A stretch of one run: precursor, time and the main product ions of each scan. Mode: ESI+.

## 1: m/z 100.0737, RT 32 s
dominant: 100.0754 | trace: 83.0488

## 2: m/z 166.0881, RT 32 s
dominant: 120.0790 | major: 166.0870 | minor: 84.9607 | trace: 81.0251	93.0694	103.0539	108.0407	109.0299	121.0653	123.0035	125.9861	131.0506	133.0217	143.9948	149.0580	150.0540	154.9437	156.0203

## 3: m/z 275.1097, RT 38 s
dominant: 275.1103 | minor: 121.0638	133.0238	155.0706	188.0385	215.0796 | trace: 80.0468	127.0734	131.0738	139.0500	196.0891	211.0503	212.0131	212.1053	219.1152	242.0707	258.1678	259.1193

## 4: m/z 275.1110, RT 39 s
dominant: 275.1094 | trace: 103.0405	137.0932	142.0047	153.0651	166.0503	169.0805	181.0495	187.0749	209.0103	210.9961	212.0944	222.1074	233.0554	257.0366	258.0626	259.1159	265.0624

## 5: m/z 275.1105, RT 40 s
dominant: 275.1096 | trace: 85.0206	98.0520	128.0615	130.0801	153.0284	189.0889	199.0989	202.0142	202.0744	202.0884	205.0819	228.0251	230.0056	230.1403	231.1428	257.1584	273.1039

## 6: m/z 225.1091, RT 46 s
dominant: 225.1095 | minor: 206.0801	207.0994	212.2187 | trace: 101.0603	112.9545	118.0464	118.0662	119.0139	135.0270	135.0460	161.1372	163.0756	180.0932	189.1320	193.9497	207.0628	211.0195

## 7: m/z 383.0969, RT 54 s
dominant: 383.0963 | major: 225.1061 | minor: 183.1052 | trace: 122.0317	157.0520	164.0279	185.0443	185.0802	191.0624	208.9945	213.1062	225.0721	237.1198	250.1154	293.1325	306.1025	325.0986	381.0991

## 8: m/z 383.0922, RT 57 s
dominant: 383.0969 | major: 225.1087 | minor: 183.0994	185.0387	195.0624	221.0431	223.0998 | trace: 115.0367	154.1305	189.0903	191.0237	205.9828	207.0935	271.1171	342.0774	351.0279	381.0801	381.2374

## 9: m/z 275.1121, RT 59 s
dominant: 275.1102 | trace: 147.0609	150.0884	156.0989	166.0784	177.0949	179.9919	184.0722	189.0909	202.9647	203.0121	204.0719	217.1040	229.0716	232.9277	241.1162	256.1533	257.1103

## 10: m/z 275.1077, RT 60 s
dominant: 275.1094 | minor: 207.0580 | trace: 97.0668	107.0714	124.9905	132.0846	141.0929	151.0396	153.0451	174.8530	179.0716	183.1021	196.0090	205.0786	247.0744	249.0354	258.1043

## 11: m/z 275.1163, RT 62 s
dominant: 217.1073 | major: 102.0479	115.0334	121.1027	137.0582	139.0482	143.0795	152.9371	160.0396	170.9987	176.9840	181.0580	216.0727	217.0437	219.0278	220.9722	263.0527	273.0733

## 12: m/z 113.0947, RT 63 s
dominant: 90.9430 | minor: 108.9604	111.0448
